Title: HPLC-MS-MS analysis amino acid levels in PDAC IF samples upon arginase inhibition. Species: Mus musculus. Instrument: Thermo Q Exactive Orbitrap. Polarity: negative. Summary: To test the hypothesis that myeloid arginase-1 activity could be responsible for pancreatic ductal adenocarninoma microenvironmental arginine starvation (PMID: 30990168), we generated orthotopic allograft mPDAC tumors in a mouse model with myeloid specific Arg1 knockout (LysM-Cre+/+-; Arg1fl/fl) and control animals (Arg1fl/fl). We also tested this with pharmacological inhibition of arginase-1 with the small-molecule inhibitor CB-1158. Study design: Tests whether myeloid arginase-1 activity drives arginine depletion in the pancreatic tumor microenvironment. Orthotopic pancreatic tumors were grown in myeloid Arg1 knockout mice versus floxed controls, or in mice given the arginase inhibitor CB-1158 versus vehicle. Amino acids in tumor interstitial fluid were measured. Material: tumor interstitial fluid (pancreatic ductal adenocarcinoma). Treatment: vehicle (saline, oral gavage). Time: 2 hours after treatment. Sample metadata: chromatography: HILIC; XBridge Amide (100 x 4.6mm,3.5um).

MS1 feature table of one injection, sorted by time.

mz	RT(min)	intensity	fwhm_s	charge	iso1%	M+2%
131.0350	7.57	8.1e5	11	-	-	-
241.0929	7.57	5.3e5	11	1	14	-
375.1480	7.57	5.2e5	7	-	-	-
306.1262	7.57	5.1e5	7	-	-	-
116.9724	7.57	4.7e5	31	-	-	-
236.0607	7.57	4.7e5	10	-	-	-
190.0357	7.57	4.2e5	17	-	-	-
300.1122	7.57	3.4e5	7	-	-	-
185.0223	7.57	2.1e5	18	-	-	-
211.0824	7.57	2.1e5	10	-	-	-
155.0569	7.57	1.8e5	10	-	-	-
130.0146	7.57	1.7e5	20	-	-	-
377.1636	7.57	1.3e5	7	-	-	-
248.9734	7.57	1.2e5	30	-	-	-
197.0667	7.57	1.2e5	11	-	-	-
152.0484	7.57	1.2e5	8	-	-	-
105.0507	7.57	9.9e4	7	-	-	-
293.0513	7.57	8.8e4	11	-	-	-
214.0131	7.57	8.3e4	7	-	-	-
314.9803	7.57	8.2e4	21	-	-	-
328.0233	7.57	8.1e4	10	-	-	-
206.1035	7.57	7.2e4	8	-	-	-
199.0977	7.57	7.1e4	14	-	-	-
159.0298	7.57	7.0e4	7	-	-	-
235.9736	7.57	6.3e4	34	-	-	-
311.0621	7.57	5.4e4	16	-	-	-
158.0459	7.57	5.0e4	14	-	-	-
158.0150	7.57	4.8e4	10	-	-	-
229.9873	7.57	4.3e4	8	-	-	-
112.9993	7.57	4.3e4	10	-	-	-
193.0354	7.57	4.2e4	16	-	-	-
174.0771	7.57	4.0e4	10	-	-	-
88.9938	7.60	8.3e5	25	-	-	-
176.0929	7.60	7.7e5	10	1	7	-
296.0988	7.60	5.9e5	8	1	10	-
227.0773	7.60	5.4e5	7	-	-	-
173.0263	7.60	5.1e5	8	-	-	-
267.0357	7.60	3.2e5	8	-	-	-
298.1145	7.60	1.8e5	8	-	-	-
72.9933	7.60	1.8e5	20	-	-	-
172.0305	7.60	1.7e5	10	-	-	-
144.0302	7.60	1.5e5	16	-	-	-
213.0435	7.60	1.4e5	10	-	-	-
249.0786	7.60	1.1e5	10	-	-	-
235.0632	7.60	1.0e5	6	-	-	-
134.8651	7.60	1.0e5	30	-	-	-
188.0201	7.60	8.9e4	18	-	-	-
126.0197	7.60	8.3e4	20	-	-	-
161.0091	7.60	8.1e4	59	-	-	-
266.0519	7.60	6.5e4	7	-	-	-
202.9964	7.60	5.7e4	10	-	-	-
124.9881	7.60	5.3e4	11	-	-	-
206.9966	7.60	4.8e4	8	-	-	-
280.2361	7.60	3.5e4	8	-	-	-
89.0484	7.62	6.3e5	10	-	-	-
249.0252	7.62	3.0e5	8	-	-	-
132.9464	7.62	2.4e5	30	-	-	-
145.0619	7.62	1.8e5	13	-	-	-
125.9002	7.62	1.1e5	9	-	-	-
211.0015	7.62	1.0e5	10	-	-	-
132.9674	7.62	1.0e5	10	-	-	-
367.1360	7.62	9.9e4	8	-	-	-
100.0038	7.62	5.4e4	20	-	-	-
154.0459	7.62	4.7e4	8	-	-	-
124.0403	7.64	1.9e5	27	-	-	-
162.0773	7.64	1.5e5	13	-	-	-
128.0047	7.64	1.0e5	21	-	-	-
174.0127	7.64	9.3e4	27	-	-	-
75.0065	7.64	9.1e4	14	-	-	-
167.8777	7.64	8.8e4	31	-	-	-
157.0869	7.64	5.2e4	16	-	-	-
225.0617	7.64	5.0e4	16	-	-	-
140.0353	7.64	5.0e4	11	-	-	-
141.0624	7.64	4.0e4	9	-	-	-
89.0023	7.67	7.3e5	9	-	-	-
281.0514	7.67	3.6e5	24	-	-	-
349.1257	7.67	3.2e5	9	-	-	-
280.1036	7.67	2.6e5	9	-	-	-
89.0132	7.67	1.3e5	9	-	-	-
334.1213	7.67	7.7e4	7	-	-	-
243.1351	7.67	6.3e4	11	-	-	-
94.9804	7.67	4.8e4	14	-	-	-
302.0520	7.69	4.2e5	9	1	11	-
208.1190	7.69	3.9e5	9	-	-	-
320.0625	7.69	3.5e5	10	1	12	-
255.0721	7.69	2.7e5	9	-	-	-
128.0393	7.69	2.3e5	9	-	-	-
127.0513	7.69	1.5e5	15	-	-	-
351.1411	7.69	1.2e5	6	-	-	-
238.9941	7.69	1.1e5	14	-	-	-
128.0743	7.69	1.1e5	10	-	-	-
280.0675	7.69	1.0e5	23	-	-	-
262.1295	7.69	7.7e4	7	-	-	-
127.9985	7.69	7.7e4	9	-	-	-
213.0130	7.69	7.1e4	6	-	-	-
338.0731	7.69	5.2e4	7	-	-	-
240.0489	7.69	4.7e4	7	-	-	-
128.0255	7.69	3.9e4	6	-	-	-
187.9911	7.69	3.7e4	6	-	-	-
227.0593	7.72	3.4e5	27	-	-	-
83.0255	7.72	3.1e5	50	-	-	-
326.1098	7.72	2.3e5	10	-	-	-
266.0702	7.72	2.0e5	9	-	-	-
210.0383	7.72	1.8e5	9	-	-	-
278.0437	7.72	1.8e5	10	-	-	-
233.0302	7.72	1.3e5	53	-	-	-
198.0902	7.72	1.1e5	14	-	-	-
319.0785	7.72	1.1e5	13	-	-	-
128.0417	7.72	1.1e5	9	-	-	-
264.0266	7.72	9.9e4	9	-	-	-
185.9940	7.72	9.7e4	7	-	-	-
128.0892	7.72	9.2e4	10	-	-	-
299.0061	7.72	9.1e4	21	-	-	-
252.1452	7.72	8.0e4	7	-	-	-
158.1186	7.72	7.9e4	10	-	-	-
133.0459	7.72	7.8e4	7	-	-	-
202.1085	7.72	7.6e4	9	-	-	-
228.0496	7.72	5.9e4	7	-	-	-
128.0434	7.72	5.7e4	9	-	-	-
164.0121	7.72	5.4e4	9	-	-	-
174.0460	7.72	4.9e4	7	-	-	-
140.9556	7.72	3.3e4	11	-	-	-
89.0018	7.74	7.3e5	14	-	-	-
189.0906	7.74	6.7e5	11	-	-	-
201.0256	7.74	3.8e5	27	1	13	17
187.0725	7.74	3.2e5	8	-	-	-
365.1208	7.74	3.0e5	8	-	-	-
288.0707	7.74	2.9e5	9	-	-	-
214.0487	7.74	2.5e5	9	-	-	-
272.0968	7.74	2.5e5	8	-	-	-
236.0776	7.74	2.1e5	10	-	-	-
262.0695	7.74	1.7e5	7	-	-	-
370.1574	7.74	1.2e5	6	-	-	-
257.0777	7.74	1.2e5	9	-	-	-
360.1302	7.74	1.1e5	6	-	-	-
353.2151	7.74	1.0e5	7	-	-	-
224.0231	7.74	8.2e4	7	-	-	-
253.9993	7.74	6.7e4	6	-	-	-
234.9758	7.74	6.7e4	31	-	-	-
127.0769	7.74	6.4e4	6	-	-	-
201.9679	7.74	6.3e4	7	-	-	-
209.0487	7.74	6.1e4	10	-	-	-
220.9960	7.74	5.1e4	17	-	-	-
140.9719	7.74	3.6e4	9	-	-	-
89.0345	7.76	5.0e5	14	-	-	-
198.0746	7.76	3.2e5	9	-	-	-
204.0884	7.76	1.7e5	10	-	-	-
129.0324	7.76	1.5e5	11	-	-	-
220.0625	7.76	1.4e5	9	-	-	-
138.9876	7.76	1.0e5	23	-	-	-
175.0013	7.76	9.5e4	10	-	-	-
203.0674	7.76	8.7e4	7	-	-	-
156.9977	7.76	8.4e4	23	-	-	-
212.0595	7.76	8.2e4	6	-	-	-
302.0006	7.76	8.2e4	8	-	-	-
163.0402	7.76	6.8e4	9	-	-	-
270.0913	7.76	5.0e4	9	-	-	-
89.0467	7.79	6.6e5	11	-	-	-
89.0152	7.79	5.2e5	17	-	-	-
361.0925	7.79	4.7e5	8	-	-	-
98.9666	7.79	9.0e4	15	-	-	-
169.8773	7.79	8.1e4	37	-	-	-
158.9951	7.79	6.4e4	54	-	-	-
218.0734	7.79	6.1e4	6	-	-	-
102.0275	7.79	4.6e4	10	-	-	-
221.0123	7.81	7.4e5	4	-	-	-
134.8947	7.81	6.0e5	7	-	-	-
181.9660	7.81	3.1e5	6	-	-	-
217.1081	7.81	3.0e5	80	-	-	-
352.1220	7.81	3.0e5	10	-	-	-
92.0344	7.81	2.2e5	7	-	-	-
197.9398	7.81	2.1e5	8	-	-	-
117.0690	7.81	1.6e5	11	-	-	-
172.9580	7.81	1.5e5	28	-	-	-
110.0247	7.81	1.1e5	47	-	-	-
120.0788	7.81	8.9e4	17	-	-	-
112.0234	7.81	8.1e4	53	-	-	-
89.0478	7.83	7.0e5	6	-	-	-
124.0442	7.83	6.3e5	4	-	-	-
96.9696	7.83	3.7e5	17	-	-	-
124.0246	7.83	3.6e5	7	-	-	-
253.0930	7.83	3.3e5	13	-	-	-
123.9965	7.83	3.0e5	9	-	-	-
199.9693	7.83	2.6e5	7	-	-	-
196.0727	7.83	1.5e5	10	-	-	-
192.0337	7.83	1.2e5	10	-	-	-
229.0482	7.83	1.1e5	9	-	-	-
166.0293	7.83	9.9e4	11	-	-	-
251.9947	7.83	9.6e4	10	-	-	-
287.1281	7.83	7.8e4	14	-	-	-
236.0209	7.83	7.6e4	10	-	-	-
144.0455	7.83	7.5e4	65	-	-	-
125.9001	7.83	7.3e4	18	-	-	-
126.0560	7.83	6.7e4	19	-	-	-
116.0746	7.86	4.9e5	10	-	-	-
288.9744	7.86	1.8e5	16	-	-	-
193.0716	7.86	1.7e5	11	-	-	-
297.9727	7.86	1.7e5	16	-	-	-
316.0345	7.86	1.6e5	13	-	-	-
182.0321	7.86	1.4e5	11	-	-	-
